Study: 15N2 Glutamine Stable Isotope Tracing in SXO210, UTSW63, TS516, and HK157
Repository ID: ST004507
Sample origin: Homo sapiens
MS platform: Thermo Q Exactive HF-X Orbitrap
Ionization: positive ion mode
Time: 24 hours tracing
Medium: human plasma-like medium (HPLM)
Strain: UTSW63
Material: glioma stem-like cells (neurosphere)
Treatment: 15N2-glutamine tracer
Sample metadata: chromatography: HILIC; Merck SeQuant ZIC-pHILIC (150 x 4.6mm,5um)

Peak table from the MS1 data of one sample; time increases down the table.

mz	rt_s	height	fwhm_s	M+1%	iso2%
267.998	339	2.8e4	12	-	-
123.040	339	2.8e4	14	-	-
302.970	339	2.5e4	12	-	-
72.480	339	2.2e4	9	-	-
176.065	340	8.6e4	8	-	-
177.134	340	8.1e4	7	-	-
204.178	340	5.5e4	9	-	-
132.073	340	4.7e4	7	-	-
204.138	340	4.4e4	12	-	-
139.111	340	3.9e4	27	-	-
226.987	340	2.4e4	18	-	-
77.567	340	2.2e4	12	-	-
224.846	341	1.1e5	16	-	-
192.110	341	6.7e4	20	-	-
385.152	341	5.9e4	26	-	-
177.142	341	5.7e4	7	-	-
373.096	341	3.8e4	18	-	-
98.060	341	2.8e4	16	-	-
77.623	341	2.1e4	14	-	-
264.081	343	1.5e5	8	-	-
280.054	343	1.4e5	7	-	-
258.073	343	9.6e4	6	-	-
202.107	343	9.2e4	7	-	-
234.917	343	5.6e4	25	-	-
118.092	343	4.5e4	12	-	-
296.028	343	4.4e4	6	-	-
89.079	343	4.4e4	10	-	-
282.895	343	3.6e4	22	-	-
184.096	343	2.5e4	7	-	-
77.578	343	2.5e4	18	-	-
170.116	344	3.4e4	22	-	-
117.102	345	1.0e5	16	-	-
112.095	345	7.0e4	20	-	-
158.136	345	4.1e4	8	-	-
245.095	345	3.5e4	6	-	-
164.066	345	3.4e4	23	-	-
244.932	345	3.3e4	26	-	-
74.084	345	2.7e4	9	-	-
84.911	345	1.9e4	6	-	-
168.945	346	6.8e4	33	-	-
